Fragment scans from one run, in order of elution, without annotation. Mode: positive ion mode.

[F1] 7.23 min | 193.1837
> 69.070 1504
> 72.081 2309
> 83.060 836
> 86.070 521
> 91.113 657
> 97.065 1021
> 101.071 678
> 104.062 953
> 105.070 535
> 107.086 713
> 109.101 741
> 115.054 717
> 115.964 3103
> 116.071 803
> 119.086 980
> 133.101 718
> 133.975 2722
> 134.081 9999
> 135.081 618
> 147.117 1118
> 151.112 726
> 156.991 1373
> 165.113 653
> 175.042 906
> 175.112 832
> 175.148 618
> 176.082 553
> 176.107 561

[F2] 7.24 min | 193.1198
> 69.070 1334
> 72.081 2575
> 83.060 938
> 95.086 643
> 97.065 665
> 101.071 705
> 104.062 745
> 107.086 649
> 109.101 707
> 115.964 3227
> 116.071 813
> 133.101 1034
> 133.975 2971
> 134.081 9999
> 135.080 705
> 137.107 643
> 147.117 981
> 151.112 786
> 156.991 1792
> 165.113 703
> 175.042 706
> 175.086 709
> 175.108 776
> 175.112 956
> 175.148 653
> 176.107 699
> 193.118 4033
> 193.122 1449

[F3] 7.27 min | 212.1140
> 59.060 353
> 78.028 432
> 78.046 227
> 89.024 2732
> 106.051 9999
> 106.068 5517
> 120.030 1260
> 149.028 383
> 167.039 485
> 195.061 1305

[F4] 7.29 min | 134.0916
> 59.068 821
> 72.081 961
> 79.054 1131
> 80.049 2238
> 81.070 4234
> 86.096 9437
> 87.054 9999
> 87.074 2368
> 87.082 4529
> 93.045 1967
> 105.092 618
> 106.065 1669
> 107.060 5804
> 116.072 1454
> 116.107 2177

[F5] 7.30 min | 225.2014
> 59.061 2953
> 69.033 1660
> 74.078 1859
> 81.070 1564
> 84.044 1582
> 84.081 3817
> 86.060 3226
> 91.113 2507
> 95.085 2438
> 100.112 3875
> 104.071 4393
> 107.086 1562
> 109.101 2590
> 122.081 1948
> 124.087 6172
> 125.071 9999
> 137.096 2462
> 138.066 2275
> 155.107 2571
> 163.075 3123
> 179.106 1625
> 180.102 5947
> 201.929 2658
> 202.013 2847
> 207.113 1956
> 207.121 2133
> 207.149 2101
> 208.096 4001

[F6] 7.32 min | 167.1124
> 61.002 465
> 69.045 306
> 81.045 2766
> 90.000 396
> 93.070 330
> 97.065 310
> 107.085 711
> 109.065 339
> 120.030 671
> 120.066 301
> 121.065 239
> 121.076 440
> 121.101 441
> 122.071 5277
> 122.096 239
> 124.087 550
> 125.071 317
> 125.082 302
> 125.090 231
> 126.066 230
> 126.128 206
> 139.075 222
> 139.098 9999
> 140.082 1522
> 149.023 525
> 149.071 2340
> 149.096 602
> 150.055 6821

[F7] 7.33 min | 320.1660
> 58.065 1551
> 70.967 412
> 81.070 427
> 91.054 3630
> 96.995 506
> 109.065 1521
> 126.091 1410
> 128.954 975
> 136.112 517
> 137.060 1004
> 138.092 518
> 139.095 388
> 140.107 462
> 141.078 1198
> 141.111 428
> 154.086 5896
> 168.122 2496
> 169.125 1766
> 180.093 868
> 182.081 9999
> 205.053 497
> 219.142 474
> 228.232 1514
> 302.211 411
> 303.055 908
> 303.165 1844
> 303.243 450
> 320.170 2080

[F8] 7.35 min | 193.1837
> 69.070 1253
> 72.081 3097
> 83.060 2282
> 102.073 1186
> 107.085 1006
> 109.101 1269
> 115.054 1064
> 115.964 5532
> 116.071 1178
> 122.071 1471
> 123.117 1022
> 133.101 1396
> 133.975 6498
> 134.081 9999
> 135.080 971
> 137.107 5484
> 147.117 1237
> 151.112 1099
> 156.991 3121
> 165.113 2026
> 169.986 997
> 170.024 997
> 175.042 865
> 175.086 1388
> 175.112 1048
> 175.148 1499
> 176.082 902
> 176.107 1033

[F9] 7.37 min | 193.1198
> 69.070 1083
> 72.081 3183
> 83.060 2384
> 95.086 875
> 107.085 941
> 109.101 1024
> 115.054 973
> 115.964 5140
> 119.086 1005
> 122.071 1213
> 133.101 997
> 133.975 5422
> 134.081 9999
> 137.107 4251
> 147.117 1493
> 148.076 897
> 148.087 1020
> 151.112 1273
> 156.991 2373
> 165.113 1428
> 168.008 876
> 175.042 1090
> 175.087 928
> 175.112 1231
> 175.148 1276
> 176.082 981
> 193.118 3938
> 193.122 1740

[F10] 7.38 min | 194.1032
> 56.050 397
> 58.065 4040
> 72.081 422
> 74.060 364
> 87.074 3267
> 90.055 598
> 95.060 723
> 102.055 1166
> 107.060 423
> 110.071 450
> 121.059 419
> 122.071 735
> 132.102 385
> 135.044 9999
> 138.993 1647
> 145.078 412
> 148.097 594
> 148.112 1441
> 149.060 1453
> 149.071 398
> 152.082 694
> 152.107 1003
> 166.086 2190
> 176.070 775
> 176.082 401
> 176.107 4750
> 177.102 446
> 192.056 1092

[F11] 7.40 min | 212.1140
> 59.060 330
> 78.028 400
> 78.046 253
> 89.024 2719
> 91.113 596
> 106.051 9999
> 106.068 5341
> 120.030 1296
> 149.028 397
> 167.039 460
> 195.061 1333

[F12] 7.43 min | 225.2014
> 59.061 3917
> 74.078 1892
> 83.085 1625
> 84.081 3549
> 86.060 1796
> 91.113 2563
> 95.085 1426
> 97.101 1443
> 100.112 3576
> 104.071 3221
> 105.033 1263
> 109.101 1950
> 119.085 1268
> 122.081 2105
> 124.087 3919
> 125.071 9999
> 135.080 1972
> 138.066 1643
> 163.075 1798
> 167.081 1380
> 180.102 3586
> 201.929 3322
> 202.013 1565
> 207.113 1879
> 207.149 1789
> 207.186 787
> 208.095 5081
> 208.181 1905

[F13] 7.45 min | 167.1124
> 58.056 1597
> 59.060 1488
> 73.075 885
> 75.017 1542
> 76.021 1370
> 77.033 1723
> 78.036 1189
> 81.045 3196
> 92.044 1928
> 93.047 1827
> 105.065 825
> 106.068 606
> 107.085 1190
> 109.065 619
> 120.030 609
> 120.066 7185
> 121.070 1158
> 121.101 843
> 122.071 5531
> 124.087 700
> 125.071 639
> 126.128 674
> 139.098 9999
> 140.082 1107
> 149.023 869
> 149.071 3602
> 149.096 954
> 150.055 9183

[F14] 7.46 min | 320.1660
> 58.065 1010
> 69.070 292
> 70.967 423
> 81.070 334
> 83.085 291
> 84.081 235
> 88.076 269
> 91.054 3798
> 108.977 258
> 109.065 1001
> 126.091 473
> 128.953 1448
> 136.076 248
> 137.060 944
> 137.893 245
> 141.078 1267
> 154.086 5634
> 155.090 282
> 182.081 9999
> 182.117 360
> 205.053 460
> 212.237 375
> 228.232 1279
> 233.047 233
> 256.214 258
> 302.105 274
> 303.055 820
> 320.169 865

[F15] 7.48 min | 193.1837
> 69.070 1777
> 72.081 2626
> 83.060 3066
> 89.071 969
> 95.085 1072
> 97.065 933
> 107.086 1137
> 115.964 5260
> 116.071 1133
> 133.101 1110
> 133.975 7276
> 134.081 9999
> 135.080 2152
> 135.117 1056
> 137.107 6623
> 147.117 1390
> 148.087 1087
> 151.112 1176
> 156.991 3083
> 165.113 1797
> 168.008 920
> 170.024 1031
> 175.087 1209
> 175.108 1243
> 175.112 1156
> 175.148 1648
> 176.082 1191
> 176.107 1035

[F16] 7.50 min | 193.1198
> 69.070 1495
> 72.081 1724
> 83.060 3472
> 88.076 1251
> 95.085 1450
> 102.073 1294
> 105.070 1313
> 107.085 1550
> 115.964 7479
> 116.071 1234
> 119.085 1344
> 122.071 1481
> 133.975 8276
> 134.081 9999
> 135.080 1228
> 135.117 1065
> 137.107 4490
> 147.117 1704
> 151.112 1643
> 156.991 3193
> 165.113 2208
> 168.008 1080
> 175.042 1453
> 175.108 1270
> 175.148 1608
> 176.107 1195
> 184.002 1070
> 193.118 4346

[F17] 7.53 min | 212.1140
> 59.060 210
> 62.982 1979
> 89.024 1450
> 91.054 204
> 91.113 9999
> 106.051 4990
> 106.068 2759
> 108.081 649
> 120.030 577
> 130.123 236
> 149.028 214
> 153.138 209
> 167.039 243
> 195.061 633

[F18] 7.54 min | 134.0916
> 59.060 506
> 72.081 832
> 80.049 1789
> 81.070 4362
> 86.066 4088
> 86.096 9999
> 87.054 2044
> 87.074 3496
> 87.082 2645
> 93.045 2081
> 105.092 763
> 106.065 1253
> 107.060 5830
> 116.072 9907
> 116.107 1773

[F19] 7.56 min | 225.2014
> 59.061 2536
> 74.078 1955
> 81.070 1668
> 83.085 1526
> 84.081 3925
> 86.060 1829
> 91.113 2933
> 95.085 913
> 96.995 1609
> 100.112 4628
> 104.071 2547
> 109.101 1970
> 122.081 1713
> 124.087 5489
> 125.071 9999
> 135.080 1592
> 137.096 1668
> 138.066 960
> 167.081 945
> 180.102 4478
> 201.929 2277
> 202.013 2002
> 202.091 9765
> 207.113 2173
> 207.121 866
> 207.149 1009
> 208.095 4115
> 208.181 927

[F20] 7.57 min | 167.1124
> 58.056 1720
> 59.060 1737
> 68.050 697
> 69.045 565
> 73.075 901
> 74.079 683
> 75.017 1773
> 76.021 1887
> 77.033 2160
> 78.036 1841
> 81.045 1773
> 92.044 2615
> 93.047 2358
> 105.065 1190
> 107.085 1103
> 109.065 564
> 120.066 9999
> 121.070 2253
> 121.101 621
> 122.071 3081
> 126.128 706
> 139.098 5876
> 140.082 719
> 149.023 902
> 149.065 598
> 149.071 2893
> 149.096 822
> 150.055 5906

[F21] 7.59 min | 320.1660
> 58.065 1089
> 62.982 429
> 70.967 390
> 88.980 1318
> 91.054 2768
> 106.999 1981
> 109.065 1025
> 126.091 471
> 128.953 1049
> 137.060 1031
> 141.079 1263
> 154.086 5556
> 155.070 801
> 161.020 4689
> 182.081 9999
> 182.994 9272
> 198.104 1598
> 199.108 840
> 201.004 3969
> 201.012 1726
> 205.053 413
> 212.237 509
> 215.130 518
> 228.232 1692
> 254.061 3044
> 263.040 1712
> 272.072 2793
> 320.169 1050

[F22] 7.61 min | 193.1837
> 69.070 1603
> 72.081 2332
> 83.060 4067
> 86.050 1736
> 95.060 1211
> 101.071 1244
> 102.073 1225
> 105.070 1186
> 107.085 1510
> 115.964 7568
> 116.071 1566
> 122.071 1377
> 133.101 1318
> 133.975 6861
> 134.081 9999
> 135.080 1419
> 137.107 3865
> 147.117 1842
> 151.112 1094
> 156.991 3994
> 165.113 2251
> 175.086 1120
> 175.108 1133
> 175.112 1481
> 175.148 1044
> 176.082 1284
> 176.107 1389
> 184.001 1091

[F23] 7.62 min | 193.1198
> 69.070 1645
> 72.081 2141
> 83.060 3917
> 86.050 1453
> 95.060 1457
> 102.073 1905
> 107.086 1248
> 115.049 1257
> 115.054 1228
> 115.964 7330
> 116.071 1318
> 119.086 1939
> 133.101 1266
> 133.975 9048
> 134.081 9999
> 135.080 1375
> 137.107 3686
> 144.075 1364
> 147.117 1821
> 148.087 1588
> 156.991 4088
> 165.113 2223
> 170.024 1214
> 175.087 1291
> 175.112 1226
> 176.107 1293
> 193.118 3802
> 193.122 2963

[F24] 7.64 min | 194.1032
> 58.065 3565
> 87.074 422
> 90.055 298
> 91.054 387
> 95.060 521
> 102.055 624
> 103.077 560
> 121.059 545
> 132.075 1488
> 134.096 311
> 135.044 9999
> 138.091 403
> 138.993 2033
> 145.078 4313
> 148.097 459
> 148.112 932
> 149.060 1160
> 150.086 1924
> 152.082 343
> 152.107 1224
> 162.009 427
> 166.086 1712
> 176.070 702
> 176.082 379
> 176.092 887
> 176.107 2718
> 177.102 456
> 192.055 1259

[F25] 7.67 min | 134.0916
> 59.060 515
> 72.081 845
> 74.060 457
> 80.049 1764
> 81.070 5289
> 86.066 2331
> 86.096 9999
> 87.054 570
> 87.074 2620
> 87.082 2558
> 93.045 1301
> 98.096 434
> 105.092 462
> 106.065 693
> 107.060 4269
> 116.072 7417
> 116.107 2132

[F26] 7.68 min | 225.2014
> 57.070 610
> 59.061 2407
> 69.034 623
> 81.070 1302
> 84.081 3997
> 86.060 1504
> 91.054 599
> 91.113 2536
> 95.085 1584
> 100.112 2571
> 104.071 2026
> 109.101 1479
> 119.086 1482
> 123.117 796
> 124.087 5379
> 125.071 9999
> 137.096 811
> 138.066 1553
> 155.107 635
> 166.097 696
> 167.081 1319
> 180.102 2855
> 201.929 587
> 202.091 4383
> 207.113 763
> 207.133 780
> 207.149 1828
> 208.095 669

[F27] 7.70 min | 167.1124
> 58.056 1744
> 59.060 1700
> 68.050 3318
> 69.045 528
> 73.075 1044
> 74.079 602
> 75.017 1799
> 76.021 1478
> 77.033 2162
> 78.036 1821
> 81.045 1082
> 92.044 2595
> 93.047 2286
> 105.065 1352
> 106.068 565
> 107.085 1098
> 109.065 598
> 120.066 9999
> 121.070 1772
> 121.101 600
> 122.071 2230
> 126.128 2551
> 139.098 3630
> 140.082 630
> 149.023 843
> 149.071 2162
> 149.096 766
> 150.055 4504

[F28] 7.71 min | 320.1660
> 58.065 1088
> 70.968 434
> 76.094 419
> 77.070 643
> 83.085 430
> 91.054 3022
> 109.065 1069
> 126.092 366
> 128.953 501
> 136.112 385
> 137.060 2104
> 141.078 1936
> 154.086 6645
> 166.086 1525
> 182.081 9999
> 182.118 643
> 183.113 1027
> 198.104 2885
> 199.107 514
> 201.004 401
> 205.052 399
> 215.131 1511
> 216.134 1131
> 219.142 407
> 228.232 1466
> 233.047 484
> 302.105 466
> 320.170 1203

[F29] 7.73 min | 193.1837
> 69.070 1819
> 72.081 2174
> 81.070 1183
> 83.060 4724
> 95.060 1386
> 102.073 1443
> 105.070 1133
> 107.085 1253
> 111.055 1651
> 115.054 966
> 115.964 6569
> 119.085 1059
> 133.101 1835
> 133.975 5710
> 134.081 8280
> 135.080 1607
> 137.107 9999
> 147.117 1390
> 148.087 1492
> 156.991 3531
> 165.113 2572
> 169.986 1398
> 175.042 1101
> 175.087 1377
> 175.112 1515
> 175.148 1335
> 176.107 1425
> 184.001 1066

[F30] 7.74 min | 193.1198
> 69.070 1294
> 72.081 2151
> 83.060 4097
> 102.073 1332
> 105.070 1047
> 107.086 1586
> 109.101 1338
> 115.054 1413
> 115.964 7408
> 133.101 1323
> 133.975 7256
> 134.068 1101
> 134.081 7198
> 134.096 1061
> 135.080 1449
> 137.107 9999
> 147.117 2145
> 148.087 1810
> 151.112 1187
> 156.991 3923
> 165.113 1353
> 175.042 1365
> 175.112 1514
> 176.082 1898
> 176.107 1135
> 184.001 1193
> 193.118 3560
> 193.122 2983

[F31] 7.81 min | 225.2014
> 59.061 2553
> 70.966 519
> 74.079 1220
> 83.085 710
> 84.081 3209
> 86.060 2187
> 91.113 3818
> 95.085 1475
> 96.995 651
> 100.112 1375
> 104.070 1377
> 107.085 612
> 109.101 1171
> 122.081 1248
> 122.984 1249
> 124.087 5146
> 125.071 9999
> 135.067 642
> 137.096 1245
> 163.075 521
> 167.081 1663
> 169.026 611
> 180.102 1573
> 201.929 2192
> 202.091 1514
> 207.080 530
> 207.133 585
> 207.149 1127

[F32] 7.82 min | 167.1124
> 58.056 1548
> 59.060 1400
> 68.050 9999
> 69.045 1544
> 75.017 1410
> 76.021 1296
> 77.033 2156
> 78.036 1214
> 81.045 2854
> 92.044 2521
> 93.047 2535
> 93.070 1311
> 107.085 3208
> 109.065 1618
> 120.066 8613
> 121.070 1466
> 121.076 1422
> 121.101 1903
> 122.071 5649
> 125.071 1425
> 126.128 7691
> 139.098 7672
> 140.082 1332
> 149.023 2749
> 149.071 4786
> 149.096 1771
> 150.055 9894
> 150.066 1344

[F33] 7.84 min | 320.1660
> 58.065 354
> 59.061 565
> 70.968 438
> 74.079 1769
> 91.054 3264
> 93.070 477
> 97.901 420
> 109.065 1538
> 112.852 290
> 120.011 353
> 128.953 4941
> 137.060 721
> 141.078 1617
> 154.086 7089
> 182.081 9999
> 182.117 501
> 182.994 527
> 183.065 493
> 199.107 327
> 200.092 457
> 201.004 361
> 205.053 638
> 228.232 1125
> 233.047 515
> 234.917 686
> 251.057 390
> 303.055 518
> 320.170 1338

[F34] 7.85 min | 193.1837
> 69.070 1229
> 83.060 2803
> 95.060 1126
> 102.073 1310
> 107.086 961
> 109.101 1011
> 111.055 1029
> 115.964 5260
> 119.086 1017
> 133.065 939
> 133.975 4303
> 134.068 1344
> 134.081 5390
> 134.096 817
> 135.080 911
> 137.107 9999
> 147.117 1071
> 148.087 1339
> 151.112 1168
> 156.991 2069
> 157.098 746
> 165.113 1200
> 169.986 780
> 175.112 808
> 175.148 1400
> 176.082 711
> 176.107 1354
> 184.001 882

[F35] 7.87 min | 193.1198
> 69.070 1325
> 83.060 3262
> 95.060 1523
> 96.081 1408
> 102.073 1728
> 107.085 1409
> 109.101 1227
> 111.055 1086
> 115.964 7667
> 119.085 1243
> 122.071 1365
> 123.117 1147
> 133.065 1323
> 133.101 1171
> 133.975 8620
> 134.068 1989
> 134.081 7387
> 135.080 1636
> 137.107 9999
> 147.117 1820
> 148.087 1749
> 156.991 2813
> 165.113 2088
> 169.986 1330
> 175.087 1199
> 175.148 1242
> 176.082 1247
> 193.118 2693

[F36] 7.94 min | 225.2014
> 57.070 858
> 59.061 2046
> 62.982 794
> 70.966 796
> 83.085 672
> 84.044 780
> 84.081 3651
> 86.060 1507
> 88.058 708
> 91.054 1802
> 91.113 9999
> 95.085 1305
> 100.112 3149
> 104.071 1535
> 107.085 682
> 109.101 801
> 124.087 3331
> 125.071 8521
> 135.066 3222
> 137.096 803
> 163.075 1542
> 165.091 1467
> 166.094 1513
> 180.102 2569
> 184.889 671
> 201.929 3916
> 202.091 1561
> 207.149 893

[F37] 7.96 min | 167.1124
> 68.050 2313
> 69.045 1550
> 81.045 2415
> 93.070 1793
> 96.081 1361
> 107.086 4438
> 109.065 2161
> 120.066 3168
> 121.065 1462
> 121.076 2838
> 121.101 3168
> 122.071 5000
> 124.087 2055
> 124.112 2380
> 125.071 1443
> 125.096 1376
> 126.128 3574
> 139.086 1584
> 139.098 6231
> 140.082 1435
> 144.032 2053
> 149.023 3368
> 149.026 1541
> 149.071 6631
> 149.096 3194
> 150.055 9999
> 150.091 1323
> 167.109 2107

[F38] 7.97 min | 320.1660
> 58.065 1069
> 69.070 292
> 70.968 383
> 73.999 257
> 81.070 289
> 86.930 314
> 89.060 295
> 91.054 2315
> 96.995 524
> 108.066 267
> 109.065 1267
> 128.953 9999
> 136.112 277
> 137.060 1252
> 141.078 1389
> 154.086 5571
> 160.915 298
> 174.038 273
> 182.081 9203
> 182.994 399
> 200.092 387
> 205.052 336
> 228.227 312
> 228.232 1573
> 232.063 274
> 233.047 341
> 234.917 1704
> 320.169 1163

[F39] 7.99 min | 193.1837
> 58.065 2782
> 69.070 1017
> 83.060 2980
> 95.060 803
> 102.074 1108
> 105.070 993
> 106.073 1979
> 107.085 1051
> 111.055 814
> 115.964 4852
> 133.065 3939
> 133.101 868
> 133.975 5627
> 134.060 2865
> 134.068 9999
> 134.081 3412
> 135.080 1513
> 137.107 1475
> 147.117 908
> 148.087 1241
> 156.990 2486
> 165.113 1824
> 169.986 844
> 175.086 947
> 175.108 1096
> 175.148 956
> 176.107 971
> 184.001 854

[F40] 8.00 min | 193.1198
> 58.065 3036
> 59.069 1050
> 69.070 1524
> 83.060 3048
> 105.070 1579
> 106.073 1364
> 115.964 5102
> 133.065 3484
> 133.101 1303
> 133.975 4909
> 134.060 2339
> 134.068 9999
> 134.081 5623
> 135.080 1479
> 137.107 1775
> 147.117 1550
> 148.087 1313
> 156.991 2992
> 165.114 1386
> 168.008 1221
> 169.986 1134
> 175.086 1174
> 175.108 1200
> 175.148 1130
> 176.082 1053
> 176.107 1147
> 184.001 1325
> 193.118 3194

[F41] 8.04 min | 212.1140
> 59.061 551
> 62.982 659
> 68.050 971
> 89.024 229
> 91.054 558
> 91.113 6489
> 106.051 1251
> 106.068 607
> 108.081 4692
> 112.112 1394
> 124.112 352
> 130.123 814
> 140.991 430
> 153.139 9999
> 194.118 390
> 194.154 249

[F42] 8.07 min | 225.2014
> 70.966 553
> 83.060 1326
> 84.081 4831
> 85.076 551
> 86.060 615
> 88.058 1245
> 91.113 9999
> 93.070 542
> 95.085 1456
> 100.112 2634
> 104.071 1435
> 105.033 547
> 109.101 638
> 122.081 1157
> 124.087 2110
> 125.071 3906
> 134.091 547
> 135.066 2181
> 135.080 1186
> 137.096 1222
> 155.107 655
> 169.026 708
> 180.102 2685
> 184.889 2146
> 201.929 2409
> 207.113 949
> 207.134 654
> 207.149 616

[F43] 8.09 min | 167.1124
> 68.049 1104
> 69.045 1697
> 81.045 4033
> 93.070 1318
> 102.956 1042
> 107.085 4371
> 108.081 1052
> 109.065 1558
> 109.067 974
> 120.066 916
> 121.076 1544
> 121.101 1553
> 122.060 1137
> 122.071 7220
> 124.087 1823
> 125.071 1596
> 125.090 1397
> 125.096 959
> 126.128 1121
> 139.086 1018
> 139.098 6664
> 140.082 1169
> 144.032 2040
> 149.023 2680
> 149.071 5119
> 149.096 2240
> 150.055 9999
> 167.109 2076

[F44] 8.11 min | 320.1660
> 58.065 840
> 70.967 271
> 81.070 272
> 91.054 2479
> 96.995 298
> 109.065 1044
> 125.993 200
> 126.091 438
> 128.953 9999
> 137.060 884
> 141.078 1278
> 148.112 223
> 154.086 4057
> 182.081 7197
> 182.117 300
> 183.084 457
> 200.092 252
> 212.237 281
> 215.037 203
> 219.142 1071
> 228.232 1172
> 233.047 451
> 234.918 1578
> 235.914 215
> 256.214 209
> 278.041 214
> 320.170 431

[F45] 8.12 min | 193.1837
> 58.065 2289
> 69.070 1255
> 81.070 1229
> 83.060 4297
> 95.060 1305
> 102.073 1780
> 105.070 2115
> 107.085 2172
> 115.054 1208
> 115.964 8325
> 116.071 1151
> 133.065 4273
> 133.101 1338
> 133.975 9234
> 134.060 4304
> 134.068 9084
> 134.081 9999
> 135.080 2073
> 137.107 1717
> 147.117 1648
> 148.087 1455
> 156.991 3320
> 165.113 2904
> 169.986 1346
> 175.087 1212
> 175.094 1254
> 175.148 1767
> 176.082 1961

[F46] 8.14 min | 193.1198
> 58.065 3035
> 83.060 4306
> 88.076 1204
> 95.085 1395
> 102.073 1953
> 105.070 1551
> 106.073 1792
> 107.085 1396
> 115.964 7276
> 119.085 1472
> 133.065 3375
> 133.101 2034
> 133.975 9532
> 134.060 4445
> 134.068 9999
> 134.081 9347
> 135.080 2302
> 137.107 1309
> 147.117 1584
> 151.112 1306
> 156.990 4496
> 165.113 3156
> 168.008 1251
> 170.023 1289
> 175.086 1449
> 175.148 1409
> 193.118 4841
> 193.122 2813

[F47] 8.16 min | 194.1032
> 58.065 3629
> 60.081 303
> 72.081 322
> 76.094 601
> 91.113 527
> 95.060 506
> 102.055 328
> 112.076 457
> 121.059 440
> 133.107 326
> 135.044 9999
> 138.993 3049
> 145.078 325
> 148.076 379
> 148.097 349
> 148.112 786
> 149.060 1256
> 150.086 314
> 152.082 544
> 152.107 2147
> 162.008 775
> 166.086 1165
> 166.097 511
> 176.071 522
> 176.082 330
> 176.107 3020
> 177.102 342
> 192.056 1498

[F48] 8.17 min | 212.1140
> 59.061 271
> 68.050 692
> 91.054 299
> 91.113 875
> 106.051 388
> 106.068 289
> 108.081 2013
> 112.112 1409
> 124.112 671
> 130.123 345
> 140.991 286
> 153.138 9999

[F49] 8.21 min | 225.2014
> 59.060 1261
> 61.075 1240
> 62.982 561
> 69.070 601
> 77.070 1543
> 84.081 3625
> 85.076 1091
> 88.058 2024
> 91.113 9999
> 100.112 1792
> 104.071 1348
> 109.101 1037
> 119.054 573
> 122.081 1183
> 124.087 1109
> 125.071 2309
> 135.067 609
> 137.096 1048
> 138.066 566
> 150.149 560
> 163.075 594
> 167.081 593
> 178.164 1472
> 180.102 1936
> 184.889 1698
> 196.174 1461
> 201.929 2003
> 207.149 603

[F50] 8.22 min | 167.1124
> 59.061 1983
> 68.049 512
> 69.045 863
> 81.045 4985
> 83.060 571
> 93.070 720
> 107.085 1787
> 109.065 663
> 109.067 2574
> 121.076 621
> 121.101 1075
> 122.071 9999
> 122.096 650
> 123.079 1184
> 124.087 1985
> 125.090 532
> 125.972 509
> 126.094 1056
> 139.098 3673
> 140.082 1102
> 144.032 782
> 149.023 1039
> 149.026 504
> 149.071 1990
> 149.096 1034
> 150.055 4446
> 150.066 632
> 150.094 860

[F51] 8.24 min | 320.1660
> 58.065 235
> 70.968 255
> 81.070 261
> 91.054 2488
> 96.995 205
> 109.065 698
> 126.091 640
> 128.953 9999
> 137.060 250
> 141.078 868
> 154.086 2656
> 182.081 4970
> 214.248 207
> 218.139 232
> 219.142 223
> 228.232 917
> 234.918 995
> 302.284 208
> 320.169 568

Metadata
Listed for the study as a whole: Mus musculus, Saccharomyces cerevisiae
Instrument: Q Exactive Plus
Preparation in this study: Q Exactive Plus LC-MS, positive mode full-scan MS1.
Method: positive mode
Study: Raw data files for NetID manuscript
